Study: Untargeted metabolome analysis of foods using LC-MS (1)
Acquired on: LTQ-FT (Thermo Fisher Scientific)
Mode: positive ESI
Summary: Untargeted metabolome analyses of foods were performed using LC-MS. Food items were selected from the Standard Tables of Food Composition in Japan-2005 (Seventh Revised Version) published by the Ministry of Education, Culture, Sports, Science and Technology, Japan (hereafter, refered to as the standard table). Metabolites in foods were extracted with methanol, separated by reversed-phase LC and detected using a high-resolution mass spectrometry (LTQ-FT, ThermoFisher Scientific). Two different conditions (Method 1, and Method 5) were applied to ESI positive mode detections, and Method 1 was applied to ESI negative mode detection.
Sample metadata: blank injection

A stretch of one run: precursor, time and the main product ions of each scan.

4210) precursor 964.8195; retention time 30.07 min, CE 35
mass/charge: 629.1595 789.7419 897.5898 946.5502
height: 44.04 62.89 100.00 69.78

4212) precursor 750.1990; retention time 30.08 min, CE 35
mass/charge: 465.3850 652.8472 698.6519 713.8259 721.1396 722.7274 731.6009 740.7100
height: 33.25 28.44 57.67 100.00 70.26 11.82 17.66 94.34

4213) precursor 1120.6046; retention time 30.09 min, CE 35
mass/charge: 351.0428 412.0065 666.1989 677.9897 766.4365 878.2849 890.0981 955.4551 990.3462 1100.2535
height: 14.62 14.69 100.00 11.55 54.15 6.05 46.44 15.56 29.83 35.38

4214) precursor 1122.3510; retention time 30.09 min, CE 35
mass/charge: 322.2533 539.7684 585.1807 645.2280 666.2031 667.2079 746.0923 778.0310 778.9958 790.1621 869.7183 878.0454 879.1445 890.1780 990.1479 991.2689 1084.1847 1104.0310
height: 2.36 3.19 1.79 4.64 5.67 9.89 14.11 13.31 13.29 2.55 3.54 30.93 9.53 50.88 100.00 13.32 5.15 3.45

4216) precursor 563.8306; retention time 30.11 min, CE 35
mass/charge: 364.3578 437.9083 470.3081 517.8612 519.1468 522.4499 525.1505 546.2397 547.1360 554.8771
height: 21.77 29.76 26.42 95.41 62.26 100.00 83.35 81.64 47.71 28.78

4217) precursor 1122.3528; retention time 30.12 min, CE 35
mass/charge: 452.3336 552.1993 557.5527 583.7396 594.0017 653.9977 664.3743 711.9036 758.2000 765.9791 767.1541 778.1202 877.8927 878.9923 890.1022 990.1927 991.2952
height: 4.64 9.96 2.45 3.34 1.95 11.32 2.84 7.79 6.12 4.99 12.78 6.72 41.87 11.76 5.12 100.00 8.14

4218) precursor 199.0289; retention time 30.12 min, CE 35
mass/charge: 74.0117 130.1313 139.0878 151.0126 157.9794 161.9502 163.1155 181.0157
height: 15.64 28.86 35.21 7.45 100.00 6.82 17.21 26.00

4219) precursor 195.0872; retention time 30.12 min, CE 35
mass/charge: 78.8909 133.0095 137.9854 138.9827 151.0690 152.8172 153.9404 174.0907 177.0572 178.1587
height: 1.21 10.63 100.00 2.84 5.44 4.31 5.71 2.58 10.78 2.05

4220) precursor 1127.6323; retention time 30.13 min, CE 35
mass/charge: 402.1392 1034.7192 1099.5376
height: 32.30 100.00 82.03

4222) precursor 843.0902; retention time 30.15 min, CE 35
mass/charge: 291.1223 684.1404 693.5403 755.0383 800.4022 816.7174 833.5062
height: 18.82 68.65 17.80 40.36 100.00 18.73 39.82

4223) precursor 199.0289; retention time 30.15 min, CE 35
mass/charge: 71.9895 83.0831 95.0207 97.0136 98.0539 100.0120 101.0542 108.1258 109.0487 111.0527 114.1042 157.0039 157.9815 168.8457 181.1189
height: 9.98 12.98 5.33 48.85 6.71 9.80 5.94 7.90 9.75 18.96 2.93 16.86 100.00 5.58 30.00

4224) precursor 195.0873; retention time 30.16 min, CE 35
mass/charge: 88.8606 106.9976 109.8741 132.9808 135.1270 135.8649 137.9615 139.0532 163.1152 177.0379
height: 1.71 1.40 1.42 6.50 1.42 1.15 100.00 2.11 1.73 10.36

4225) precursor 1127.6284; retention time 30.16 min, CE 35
mass/charge: 1081.7151 1084.8939 1110.4253
height: 39.04 15.10 100.00

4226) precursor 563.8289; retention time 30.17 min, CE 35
mass/charge: 312.7291 434.9998 475.8611 508.0579 512.4763 520.4472 541.9290 545.3721 554.7150
height: 31.30 22.27 77.15 18.71 78.17 52.34 50.98 100.00 11.85

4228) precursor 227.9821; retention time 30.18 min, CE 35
mass/charge: 116.0691 135.0470 158.0811 186.8268 191.1315 205.0095 209.2530 210.1547 211.0014
height: 1.14 2.67 1.32 100.00 2.16 5.83 3.84 7.35 7.97

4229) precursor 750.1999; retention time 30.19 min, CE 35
mass/charge: 197.9445 300.3449 304.6866 353.7534 529.6851 727.4543
height: 48.41 12.57 11.33 15.03 25.15 100.00

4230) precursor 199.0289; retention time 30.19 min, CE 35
mass/charge: 79.8948 81.0023 82.8799 84.0154 96.9480 98.0171 106.9950 111.0516 121.1434 121.9000 125.0021 131.1442 135.0937 156.0551 157.0530 157.8616 162.9034
height: 18.75 11.25 17.71 21.96 20.95 21.35 51.27 28.66 19.70 22.95 4.70 15.48 25.98 3.43 60.45 100.00 11.40

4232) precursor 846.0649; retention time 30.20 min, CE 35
mass/charge: 230.0058 369.2670 745.6415 829.0403
height: 100.00 77.25 13.88 27.32

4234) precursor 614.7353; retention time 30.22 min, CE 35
mass/charge: 484.8777 569.0915 578.8893 581.5569 593.4487 594.1338 612.0529
height: 54.64 28.05 38.84 60.99 60.06 100.00 73.24

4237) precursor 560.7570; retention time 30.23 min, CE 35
mass/charge: 407.6342 444.6646 513.9211 541.8749
height: 100.00 50.54 98.93 54.54

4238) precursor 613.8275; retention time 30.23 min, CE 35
mass/charge: 357.2252 385.1908 502.3563 590.4860 595.1401 595.8605
height: 32.01 100.00 5.94 57.18 11.60 90.23

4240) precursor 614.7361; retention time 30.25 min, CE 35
mass/charge: 340.0772 600.5631
height: 55.57 100.00

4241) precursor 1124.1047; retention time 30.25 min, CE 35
mass/charge: 355.6077 359.8775 992.3501 1057.5115
height: 71.97 34.25 100.00 6.47

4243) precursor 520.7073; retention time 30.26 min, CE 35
mass/charge: 282.3207 403.2360 418.1453 422.6868 431.3241 474.9495 479.8494 503.9103
height: 82.23 32.57 100.00 25.32 27.34 6.38 18.03 26.46

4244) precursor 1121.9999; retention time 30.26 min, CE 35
mass/charge: 476.5204 678.3575 747.2932 757.9055 767.1598 779.1827 876.0123 890.1744 904.5004 989.9613
height: 2.72 34.30 16.99 4.18 4.90 22.99 9.36 75.49 4.84 100.00

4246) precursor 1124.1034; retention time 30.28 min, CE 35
mass/charge: 568.0490 859.8104
height: 100.00 43.12

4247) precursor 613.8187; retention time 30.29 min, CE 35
mass/charge: 331.2314 356.8540 362.9039 410.5042 440.3766 481.0393 534.2042 561.9111 566.7861 575.0505 578.0690 595.6135 596.7372 604.1213
height: 23.30 15.58 23.06 12.05 56.20 15.62 14.18 26.46 26.10 22.53 32.18 81.64 23.86 100.00

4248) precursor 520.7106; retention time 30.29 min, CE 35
mass/charge: 155.0191 473.9530 479.1405 484.3305 489.9610 499.1496 503.0666 503.8771 504.4797
height: 22.74 38.48 23.95 18.91 43.73 13.53 40.89 100.00 16.08

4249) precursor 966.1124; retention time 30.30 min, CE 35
mass/charge: 964.1226
height: 100.00

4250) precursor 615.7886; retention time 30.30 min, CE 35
mass/charge: 193.8839 342.8259 593.4273
height: 11.89 28.88 100.00

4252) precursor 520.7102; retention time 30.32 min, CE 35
mass/charge: 185.0741 386.1416 436.9233 457.9089 489.0464 492.4583 502.2095 503.3729 504.3612
height: 11.99 45.00 20.37 39.38 100.00 73.39 38.26 43.77 74.61

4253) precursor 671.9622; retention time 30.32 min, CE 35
mass/charge: 326.3416
height: 100.00

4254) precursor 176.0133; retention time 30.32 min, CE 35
mass/charge: 120.0483 128.1017 130.0920 147.8513 149.0159 155.0214 157.8056 166.9891
height: 3.17 2.30 11.01 19.79 13.78 6.90 100.00 10.44

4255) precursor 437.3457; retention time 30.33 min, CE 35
mass/charge: 210.8503 280.1695 373.2971 381.4210 384.0160 392.0659 392.9679 395.7383 409.2873 412.8647 415.2617 419.1136
height: 5.49 15.50 15.26 8.49 2.40 100.00 2.77 6.66 16.02 3.98 11.19 6.90

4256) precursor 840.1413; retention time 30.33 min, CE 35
mass/charge: 443.3315
height: 100.00

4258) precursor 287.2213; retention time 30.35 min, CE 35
mass/charge: 225.0325 229.2890 231.1516 241.2250 242.1887 245.2208 251.2518
height: 33.96 94.19 64.36 22.94 30.40 16.92 100.00

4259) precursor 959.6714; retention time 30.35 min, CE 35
mass/charge: 941.1870 941.9505
height: 45.73 100.00

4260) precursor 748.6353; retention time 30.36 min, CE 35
mass/charge: 607.6352 652.9526 669.7961 700.9646 702.8439 705.5291 729.6021
height: 30.13 100.00 20.15 78.52 13.59 61.72 82.62

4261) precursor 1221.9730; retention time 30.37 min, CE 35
mass/charge: 499.3526 554.1111 625.8710 665.9133 765.8075 778.4152 857.8665 877.9589 878.5917 990.0562 1090.3003 1091.2744 1152.1934 1206.6501 1218.3206
height: 4.18 12.94 3.58 6.60 13.33 6.21 3.08 4.62 10.07 12.50 100.00 6.66 5.89 11.03 7.70

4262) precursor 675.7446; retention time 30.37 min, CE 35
mass/charge: 487.6906 556.4775 565.1093 578.3591 590.6932 596.8243 597.9030 646.0116 651.3198 652.2525 657.9713 661.1010
height: 65.28 46.73 66.41 38.33 27.17 18.64 40.62 38.87 100.00 51.07 85.94 82.03

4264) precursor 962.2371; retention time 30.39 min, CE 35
mass/charge: 817.7172 941.9070 955.8350
height: 24.65 43.29 100.00

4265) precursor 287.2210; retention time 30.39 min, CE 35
mass/charge: 108.9801 188.9147 190.1071 199.1405 206.9574 223.0787 224.9791 229.2888 229.8957 241.0244 269.3295
height: 34.81 16.33 17.32 68.46 15.23 26.12 45.29 23.23 7.12 11.42 100.00

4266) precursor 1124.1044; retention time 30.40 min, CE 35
mass/charge: 389.4318 767.9612 879.9966 990.9762 1088.6588
height: 38.84 34.99 75.34 100.00 25.63

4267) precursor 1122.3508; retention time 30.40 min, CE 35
mass/charge: 501.7489 565.8367 666.0135 678.1375 778.0680 870.3730 878.1827 879.0007 890.0745 890.9712 954.8760 990.1094 991.2159 1103.9224
height: 4.58 1.64 1.90 6.44 8.17 5.35 36.91 1.13 52.69 3.30 6.13 100.00 15.09 2.17

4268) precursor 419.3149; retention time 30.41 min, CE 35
mass/charge: 148.8650 377.7839 396.1119 401.3422
height: 29.83 13.29 95.75 100.00

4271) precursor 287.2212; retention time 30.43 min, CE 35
mass/charge: 99.9565 111.0459 144.8985 158.9027 187.0864 198.9425 217.1493 225.0952 227.2246 245.9786 251.2250 252.9136 259.2982 269.2519 270.2744
height: 4.28 15.50 16.26 6.86 5.62 91.16 40.19 22.34 6.92 35.52 37.67 4.65 33.45 100.00 25.34

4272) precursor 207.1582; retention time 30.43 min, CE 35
mass/charge: 88.9002 100.9809 119.1350 125.0586 132.9564 145.0101 151.0776 160.8804 166.0343 178.8646 188.8225
height: 5.18 1.52 4.20 1.20 31.25 22.81 100.00 1.07 2.99 2.33 4.86

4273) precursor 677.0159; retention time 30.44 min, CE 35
mass/charge: 271.8973 545.2271 659.1285
height: 33.57 65.58 100.00

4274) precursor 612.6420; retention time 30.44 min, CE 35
mass/charge: 170.1648 283.2281 287.2578 566.1310 569.9374 594.9737 604.5305
height: 34.01 49.27 59.72 41.09 99.90 100.00 37.60

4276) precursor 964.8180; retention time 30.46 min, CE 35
mass/charge: 261.0298 580.7178 918.0453 946.8821 947.7881
height: 12.74 14.00 71.39 100.00 28.37

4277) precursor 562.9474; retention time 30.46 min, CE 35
mass/charge: 233.1973 252.1390 399.1495 425.1147 447.3644 485.7387 507.3618 513.4456 517.7477 526.2606 531.6257 535.7983 539.0860 544.4333 545.5356
height: 19.54 42.70 76.32 35.13 78.56 37.35 61.23 100.00 41.50 33.20 94.58 70.56 38.82 31.27 30.32

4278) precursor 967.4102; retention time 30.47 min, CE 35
mass/charge: 599.2408 770.7263 866.4621 943.1403
height: 90.67 54.64 46.56 100.00

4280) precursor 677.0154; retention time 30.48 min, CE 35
mass/charge: 356.0565 395.2387 512.2495 596.6912 613.9846 659.1193 661.9673
height: 27.08 71.19 41.50 68.36 29.13 23.43 100.00

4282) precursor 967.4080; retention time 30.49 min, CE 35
mass/charge: 541.7831 853.2720 949.1653
height: 6.76 29.08 100.00

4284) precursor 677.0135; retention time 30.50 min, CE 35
mass/charge: 234.2854 470.2505 622.6127
height: 25.34 100.00 25.05

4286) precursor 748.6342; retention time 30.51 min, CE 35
mass/charge: 364.1911 454.4718 641.2442 702.9719 711.8936
height: 64.70 68.46 100.00 55.71 24.87

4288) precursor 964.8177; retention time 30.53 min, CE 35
mass/charge: 531.2344 700.0933 862.8172 950.3874
height: 25.59 40.04 66.06 100.00

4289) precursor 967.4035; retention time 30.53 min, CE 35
mass/charge: 340.1924 357.7921 541.0843 557.6893 900.2690 928.6025 941.4800 949.3017 954.4492
height: 14.73 12.13 16.03 100.00 60.01 38.18 23.08 61.43 97.41

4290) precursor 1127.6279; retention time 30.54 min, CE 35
mass/charge: 566.5463 620.8516 744.3925
height: 31.45 6.65 100.00

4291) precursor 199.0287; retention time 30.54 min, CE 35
mass/charge: 68.9587 71.9019 90.9979 93.1088 95.0668 96.9958 107.0371 111.1217 114.9855 116.9174 121.0228 122.0947 125.1431 128.0478 135.0117 142.0786 152.9536 157.8356 163.0745 170.7876 181.0301 182.0195
height: 6.37 7.96 7.73 19.19 27.27 54.00 10.44 31.18 19.27 10.42 9.74 14.21 14.04 9.20 9.44 9.85 5.99 100.00 10.77 5.30 86.87 20.87

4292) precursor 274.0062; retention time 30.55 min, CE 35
mass/charge: 121.0118 156.9322 159.1949 162.9504 171.9011 189.0746 191.0783 203.1159 210.9532 217.1798 218.1128 227.9689 230.0949 233.0934 243.0421 243.8073 246.1351 251.0130 257.0938 268.1260
height: 56.74 81.40 14.67 22.11 8.50 46.58 18.15 75.54 28.71 91.80 55.71 32.32 28.78 100.00 37.50 34.30 10.79 90.58 63.87 79.49

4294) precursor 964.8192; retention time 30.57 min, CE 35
mass/charge: 475.7332 831.7896 858.4253 928.2289 955.9229
height: 100.00 94.97 23.39 89.26 67.68

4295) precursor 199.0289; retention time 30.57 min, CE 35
mass/charge: 71.9195 78.9606 81.0108 82.8717 85.0789 95.1011 97.0240 99.0128 100.1008 107.0793 111.0725 114.0162 121.0505 124.9803 137.8533 142.9868 157.9397 163.1920 164.1375 171.0453 180.1670 181.1050
height: 4.28 6.85 11.75 23.00 2.14 2.92 28.00 9.09 52.64 31.05 26.88 4.66 9.33 7.80 8.25 4.24 100.00 11.21 6.43 13.24 2.07 49.44
